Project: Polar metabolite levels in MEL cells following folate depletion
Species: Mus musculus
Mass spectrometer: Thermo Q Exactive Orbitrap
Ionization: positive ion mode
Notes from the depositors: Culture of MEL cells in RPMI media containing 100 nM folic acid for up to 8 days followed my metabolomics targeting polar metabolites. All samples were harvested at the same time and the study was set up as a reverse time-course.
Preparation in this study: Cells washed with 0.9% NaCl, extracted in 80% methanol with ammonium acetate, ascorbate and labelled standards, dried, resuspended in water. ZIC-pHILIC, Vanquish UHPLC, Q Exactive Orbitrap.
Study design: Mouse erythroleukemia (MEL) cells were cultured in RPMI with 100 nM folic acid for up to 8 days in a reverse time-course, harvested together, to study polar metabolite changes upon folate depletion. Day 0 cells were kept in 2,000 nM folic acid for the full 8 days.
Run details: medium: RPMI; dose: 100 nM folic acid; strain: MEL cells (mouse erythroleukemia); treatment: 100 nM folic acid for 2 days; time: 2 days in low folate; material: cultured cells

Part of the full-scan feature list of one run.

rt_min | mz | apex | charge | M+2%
7.21 | 219.080 | 8.5e4 | - | -
7.21 | 429.197 | 8.4e4 | - | -
7.21 | 246.133 | 8.0e4 | - | -
7.21 | 310.058 | 7.9e4 | - | -
7.21 | 281.076 | 7.4e4 | - | -
7.21 | 312.120 | 7.0e4 | - | -
7.21 | 184.144 | 6.9e4 | - | -
7.23 | 261.144 | 4.1e5 | - | -
7.23 | 341.182 | 1.7e5 | - | -
7.23 | 284.074 | 1.2e5 | - | -
7.23 | 396.087 | 9.1e4 | - | -
7.25 | 374.105 | 6.2e5 | 1 | 10
7.25 | 334.113 | 6.0e5 | 1 | -
7.25 | 250.139 | 5.4e5 | - | -
7.25 | 188.055 | 4.8e5 | - | -
7.25 | 397.181 | 4.6e5 | 1 | -
7.25 | 316.102 | 4.5e5 | 1 | -
7.25 | 304.150 | 4.0e5 | - | -
7.25 | 320.145 | 3.3e5 | - | -
7.25 | 148.060 | 2.8e5 | - | -
7.25 | 357.176 | 2.7e5 | - | -
7.25 | 307.149 | 2.2e5 | - | -
7.25 | 170.092 | 1.9e5 | - | -
7.25 | 358.980 | 1.8e5 | - | -
7.25 | 346.054 | 1.7e5 | - | -
7.25 | 314.123 | 1.5e5 | - | -
7.25 | 75.100 | 1.1e5 | - | -
7.25 | 174.076 | 1.0e5 | - | -
7.25 | 175.108 | 1.0e5 | - | -
7.25 | 146.027 | 9.7e4 | - | -
7.25 | 131.053 | 9.3e4 | - | -
7.25 | 345.176 | 9.2e4 | - | -
7.27 | 467.187 | 3.3e5 | 1 | -
7.27 | 311.087 | 3.0e5 | - | -
7.27 | 377.155 | 1.2e5 | - | -
7.29 | 244.094 | 6.5e5 | - | -
7.29 | 282.083 | 5.1e5 | 1 | -
7.29 | 123.097 | 3.0e5 | - | -
7.29 | 209.077 | 2.3e5 | - | -
7.29 | 148.097 | 2.2e5 | - | -
